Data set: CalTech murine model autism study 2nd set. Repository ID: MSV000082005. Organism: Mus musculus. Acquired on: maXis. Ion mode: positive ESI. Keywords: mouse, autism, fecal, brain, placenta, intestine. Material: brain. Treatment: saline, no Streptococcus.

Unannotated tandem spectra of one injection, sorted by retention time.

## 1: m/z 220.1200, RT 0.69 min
90.0522	18
99.0254	19
100.0335	11
109.0443	11
116.0240	20
116.0543	49
142.0065	11
146.0217	13
162.0062	11
173.1260	25
184.1030	17
202.0468	36
202.0854	11
220.1184	100

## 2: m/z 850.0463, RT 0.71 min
245.9407	5
246.9236	4
319.9328	5
675.9832	7
807.9999	100
808.9321	5
809.0113	12
850.0472	35

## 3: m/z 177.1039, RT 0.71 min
102.9722	7
119.0479	8
130.0303	8
132.0800	9
132.9904	9
133.0830	11
141.0327	9
146.9914	7
152.9894	8
159.0631	8
159.9682	7
160.0758	100
160.1195	7
161.0846	8

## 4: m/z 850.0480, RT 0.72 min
243.9419	5
245.9357	7
431.9409	5
451.9586	6
538.5891	4
543.9702	6
675.9902	8
808.0018	100
808.8302	4
809.0017	17
810.0012	4
850.0463	31

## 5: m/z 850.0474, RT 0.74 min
254.9733	5
319.9379	4
451.9558	5
543.9559	8
675.9951	5
808.0038	100
809.0032	15
850.0484	30

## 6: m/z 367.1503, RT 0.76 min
120.0755	19
136.0652	29
156.0799	17
170.0628	22
184.0740	27
229.1015	33
230.0832	48
231.0850	19
247.1078	28
276.1136	27
287.0022	22
332.1104	34
337.7482	17
367.1466	100

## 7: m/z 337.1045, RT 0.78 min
85.0295	10
97.0280	14
139.1120	11
188.9930	17
197.0995	14
204.9537	11
222.0877	14
252.0779	15
255.0996	17
271.0993	10
314.9744	17
319.2202	13
335.1707	10
337.1053	100

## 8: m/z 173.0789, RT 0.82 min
86.9620	9
91.0401	7
91.0544	9
113.0607	11
127.0886	8
128.0188	11
130.0653	6
131.9304	8
132.0012	8
143.1132	16
150.0186	21
155.0561	7
162.0113	7
173.0791	100

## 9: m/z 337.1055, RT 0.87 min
84.0458	11
136.0553	8
147.1119	10
151.0951	7
153.0531	8
156.9755	7
191.0129	11
260.9845	9
288.8995	7
295.9401	10
313.0056	8
329.6653	8
335.2123	8
337.1042	100

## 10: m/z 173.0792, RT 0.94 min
78.9971	6
84.9592	12
132.0057	5
132.9281	6
133.0986	13
149.9403	13
150.0157	11
151.0217	23
155.1055	6
157.0875	14
162.0028	10
167.9395	11
173.0789	100

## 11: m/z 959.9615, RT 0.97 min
273.0891	8
424.2265	7
466.8594	7
555.0444	9
606.4849	9
715.4464	9
727.7668	7
745.7328	7
792.8391	6
807.9956	6
856.0427	7
922.0028	9
957.9803	20
959.9606	100

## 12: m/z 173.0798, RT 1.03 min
84.9572	11
90.9066	9
125.9843	8
131.9208	8
133.9554	8
136.9268	7
137.0126	6
144.0012	8
149.9438	15
150.0148	11
150.0389	11
167.9475	6
173.0790	100

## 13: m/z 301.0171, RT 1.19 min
147.0482	15
185.0824	17
186.0907	65
200.0256	21
204.0290	15
221.0600	100
222.0583	15
223.0549	65
275.9904	16
277.9949	20
291.9169	19
294.0912	18
298.9366	15
301.0199	49

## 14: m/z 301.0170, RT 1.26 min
131.0621	7
175.0376	13
185.0812	23
186.0916	45
220.0524	6
221.0568	100
222.0659	13
232.8680	6
261.0039	7
262.0816	6
262.9741	7
266.2183	8
283.2787	10
301.0176	29

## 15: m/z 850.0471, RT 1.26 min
299.9323	4
543.9747	7
675.9768	9
676.9900	5
717.4210	5
808.0003	100
809.0027	15
850.0391	22

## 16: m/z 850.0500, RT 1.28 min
333.8059	5
451.9578	5
543.9660	10
547.8394	4
561.9570	5
586.9567	5
673.9263	4
675.9898	13
808.0049	100
808.9976	21
809.9995	4

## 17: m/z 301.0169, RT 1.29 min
160.0864	12
185.0805	20
186.0896	38
204.0328	31
206.0388	16
219.0435	20
220.9343	15
221.0597	100
222.0620	23
223.0565	38
250.8857	12
258.8963	14
275.9911	14
301.0190	16

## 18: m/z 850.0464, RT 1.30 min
137.0443	4
243.0685	4
431.9451	4
543.9663	5
675.9705	11
676.9650	6
786.4155	5
808.0021	100
809.0022	15
850.0387	38

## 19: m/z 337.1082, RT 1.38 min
83.0504	8
129.0644	12
217.0984	7
223.0550	10
238.0966	9
260.8541	9
273.0536	8
285.8987	11
291.0272	9
291.0852	9
308.6755	11
322.0888	8
326.9362	11
337.1057	100

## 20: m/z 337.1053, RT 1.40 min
83.0171	13
111.0852	12
125.0953	15
133.0519	11
199.0695	12
218.9533	11
232.9649	14
276.1004	13
284.9451	11
290.8602	11
291.8806	11
315.0509	11
326.1960	22
337.1030	100

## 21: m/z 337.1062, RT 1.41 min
167.0227	12
169.0170	7
182.0015	13
190.0536	7
194.9194	7
231.0789	9
243.8306	7
262.9097	6
267.0127	17
287.9646	11
308.9583	8
330.0691	9
331.8813	7
337.1046	100

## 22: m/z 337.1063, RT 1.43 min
155.0842	5
164.9807	4
185.0397	4
189.0385	7
208.9499	6
265.0253	6
280.9577	6
293.1858	5
293.8932	4
299.0549	5
314.9836	9
331.2119	12
332.8804	8
337.1057	100

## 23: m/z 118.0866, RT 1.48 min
116.9855	11
117.0570	11
117.0926	6
117.9693	5
118.0653	17
118.0858	100

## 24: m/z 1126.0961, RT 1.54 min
146.0597	18
161.7978	4
188.0723	66
189.0756	5
205.0985	100
206.1004	14
384.1103	6
597.3134	4
678.9807	5
922.0117	34
923.0090	12

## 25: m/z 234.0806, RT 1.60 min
97.0069	5
123.1169	4
145.0312	17
156.0484	20
156.0777	6
157.0522	5
183.0712	7
188.0735	5
197.1009	7
202.0503	8
209.0258	5
217.0366	5
217.0596	10
234.0801	100

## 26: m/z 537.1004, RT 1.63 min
84.0796	11
130.0506	9
136.0628	100
177.0349	15
195.1129	8
293.0751	10
293.1071	9
313.0562	8
334.1235	9
428.0325	52
437.1487	8
508.0043	33
534.8165	8
537.0969	46

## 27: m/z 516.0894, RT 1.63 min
110.0693	9
127.0871	11
129.1047	15
136.0625	100
143.1210	11
243.1056	9
258.1477	11
275.0218	11
284.0688	10
330.0590	13
430.0224	9
447.0330	15
514.2800	13
516.0947	65

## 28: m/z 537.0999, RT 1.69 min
84.0824	15
129.1017	46
136.0618	100
177.0330	25
261.1298	12
285.0943	13
293.1020	19
428.0397	24
437.1628	17
464.1258	14
508.0066	41
535.0155	11
535.2885	11
537.0992	36

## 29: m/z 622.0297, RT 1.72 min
129.1023	11
159.0787	4
185.0961	4
226.1180	4
245.9388	4
285.9553	4
351.9623	4
393.9730	4
413.9812	6
475.9969	6
540.0052	9
558.0116	4
619.3165	5
622.0298	100

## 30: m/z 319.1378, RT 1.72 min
84.0820	6
86.0973	4
87.0986	3
120.0788	4
140.0732	4
162.0860	4
179.0146	4
213.0196	4
215.0398	4
217.1044	9
219.2399	3
288.1151	5
298.9806	3
319.1382	100

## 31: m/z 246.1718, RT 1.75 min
85.0275	20
85.9334	2
86.0352	3
86.0974	15
87.1005	3
97.0961	2
116.0207	2
120.0799	4
123.0836	3
127.0737	3
172.0418	2
187.0959	15
199.1823	4
246.1709	100

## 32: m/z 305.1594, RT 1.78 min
86.0965	100
118.0663	75
136.0379	53
146.0297	61
158.0806	73
188.0385	61
188.0741	67
196.1203	53
200.1794	51
202.1020	57
209.1060	55
236.0816	51
274.2337	57
276.0728	59

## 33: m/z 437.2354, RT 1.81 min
86.0927	15
90.0554	13
110.0738	13
129.0659	14
161.0911	15
186.0893	11
226.1189	18
235.1234	21
344.6898	10
357.2205	13
373.2027	16
428.7176	11
435.2356	12
437.2352	100

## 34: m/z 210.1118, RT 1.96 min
91.0444	9
102.0546	8
109.0634	8
141.0531	11
145.9765	13
147.1186	13
151.0972	13
168.0706	7
175.0997	12
181.9531	8
191.0812	14
195.1278	10
199.0475	11
210.1125	100

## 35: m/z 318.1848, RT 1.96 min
77.0403	11
86.0952	59
87.0972	21
130.0556	10
144.0876	14
146.0626	21
148.0576	17
158.0194	10
158.1395	16
188.0710	95
189.0778	14
205.0986	89
249.0929	12
318.1840	100

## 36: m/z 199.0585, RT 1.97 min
130.0140	12
132.9884	11
136.0868	10
144.9810	7
149.0104	8
152.9861	13
162.0353	8
165.0005	9
174.9700	16
181.1352	8
190.0707	6
199.0573	100

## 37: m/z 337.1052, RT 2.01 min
130.0568	11
133.0857	12
151.0995	11
154.0601	11
173.1274	17
174.0244	32
176.0177	11
195.0570	12
202.0115	13
247.0325	12
251.2015	11
286.1464	12
321.1699	13
337.1046	100

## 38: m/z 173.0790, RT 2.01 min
76.0390	7
88.0102	6
132.0000	7
137.0158	7
140.0644	14
148.0420	10
150.0135	15
155.0709	9
173.0787	100

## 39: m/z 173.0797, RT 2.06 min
76.0674	10
92.9018	6
109.9989	12
128.9843	5
131.9329	6
132.0101	8
140.0346	4
149.0405	11
149.9368	11
149.9897	5
150.0139	43
154.0172	5
167.9483	12
173.0800	100

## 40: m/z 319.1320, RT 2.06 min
88.9810	8
123.0825	9
141.0387	7
143.0296	7
149.0299	7
167.0501	20
184.0845	18
189.0411	8
199.1384	7
216.0997	9
217.9987	7
244.0688	10
304.1154	8
319.1347	100

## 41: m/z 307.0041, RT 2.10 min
86.0957	11
129.1048	8
148.1154	13
170.1189	9
177.0335	9
240.1125	11
246.9866	10
262.0005	13
263.0878	14
273.1850	11
291.2005	9
293.9952	9
300.1922	13
307.0073	100

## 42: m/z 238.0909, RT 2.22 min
79.0514	7
88.0377	11
118.0708	10
134.0987	20
141.9817	8
143.0941	6
149.0375	7
157.0611	6
163.0698	6
165.0022	7
192.1020	17
207.0166	8
217.0786	11
238.0899	100

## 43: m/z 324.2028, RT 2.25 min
89.0610	6
98.9810	6
113.0589	100
135.0810	7
150.1331	5
154.9443	6
187.0046	5
231.0638	5
232.1046	6
306.2394	7
307.1787	40
322.0623	7
322.2087	12
324.2037	10

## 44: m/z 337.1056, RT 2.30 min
79.0545	8
83.0875	9
131.0004	10
162.0219	10
174.0572	8
177.0365	7
200.9884	9
236.9492	9
240.1573	7
245.1590	8
269.8839	10
297.9733	9
312.9439	11
337.1049	100

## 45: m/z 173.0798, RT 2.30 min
81.0691	6
84.9586	14
112.1152	6
131.9281	13
135.0020	6
149.9399	16
150.0143	46
155.1060	8
173.0780	100

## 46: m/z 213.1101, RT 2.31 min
125.9816	3
144.0019	6
149.9418	15
150.0625	8
152.1169	6
162.0078	10
170.1187	4
174.9864	9
178.9759	9
183.0867	8
189.9534	6
196.1326	6
213.1122	100

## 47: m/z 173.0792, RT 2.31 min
105.0367	9
122.0227	7
130.0877	9
131.9307	11
132.0043	11
149.9435	5
150.0235	13
151.0116	7
152.0229	6
173.0803	100

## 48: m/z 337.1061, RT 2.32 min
91.0572	12
119.0371	9
163.0347	9
204.0910	11
221.0541	10
228.0687	9
233.0594	9
239.1132	9
255.0063	9
270.0693	9
279.1308	9
318.9931	10
335.1455	9
337.1074	100

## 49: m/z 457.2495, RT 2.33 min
86.0955	39
134.0464	72
141.1002	22
156.1013	16
183.1161	21
183.1516	28
201.1247	100
211.1421	33
229.1191	55
247.1307	36
326.1694	34
334.1916	19
342.2035	23
344.1831	45

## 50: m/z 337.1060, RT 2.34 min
79.0516	17
113.1117	10
120.0123	9
132.0169	8
199.0597	12
200.1439	8
204.1026	9
215.1313	9
235.1077	11
257.0804	9
279.0979	9
318.1215	10
335.1670	12
337.1065	100

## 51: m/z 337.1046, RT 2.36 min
124.9912	12
130.0509	13
146.9360	10
149.0123	10
162.0987	12
205.1280	12
209.0331	16
235.0501	12
263.0035	11
296.2115	14
307.2648	12
318.0844	11
330.1618	12
337.1052	100

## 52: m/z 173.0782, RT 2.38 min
84.9439	9
87.0368	7
95.0847	5
109.1003	6
115.0603	6
122.0206	9
132.0056	11
134.0419	12
136.0206	6
145.0821	8
149.9479	10
150.0115	16
154.0812	7
173.0789	100

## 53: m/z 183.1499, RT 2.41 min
79.0475	31
89.0004	27
97.9694	52
115.9773	44
141.9621	41
153.1274	33
156.1373	82
156.9878	18
157.1419	27
159.9706	100
161.0091	25
161.0383	31
166.0536	38
177.9846	30

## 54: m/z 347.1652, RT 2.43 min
99.0674	11
128.0656	13
152.8800	13
160.8638	19
161.9986	12
164.1189	11
186.1534	22
212.1105	23
244.1576	25
249.0197	12
252.9836	11
345.1405	19
345.1759	13
347.1624	100

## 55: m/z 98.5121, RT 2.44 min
79.0171	28
87.0044	56
96.0099	100

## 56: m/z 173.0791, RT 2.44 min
94.0732	7
109.1035	11
118.9614	10
126.9888	8
128.0542	7
131.0441	8
131.9292	10
131.9622	8
145.0508	8
149.9394	11
150.0157	28
153.9628	10
165.0100	9
173.0788	100

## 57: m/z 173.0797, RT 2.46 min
99.9891	9
112.9778	7
131.9298	9
132.0015	8
132.8950	11
133.9308	8
134.9593	7
148.9729	7
150.0157	31
173.0788	100

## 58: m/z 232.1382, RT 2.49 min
76.0225	5
128.1431	14
137.0353	5
145.0191	4
147.1201	5
154.9416	5
161.0670	7
163.0294	6
178.0490	6
186.1309	10
209.0305	5
210.0810	6
215.1101	23
232.1373	100

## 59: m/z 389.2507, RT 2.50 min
99.0437	8
149.0511	8
189.0416	8
198.9903	8
210.1886	8
274.1395	8
275.0656	8
292.7908	14
317.2088	12
341.6935	9
346.2014	11
378.6751	9
387.2343	35
389.2537	100

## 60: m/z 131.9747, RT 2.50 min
86.0948	74
90.0555	68
104.0108	36
106.0140	41
113.9548	21
113.9627	36
122.0195	100
128.0287	61
130.1624	34
131.9775	67
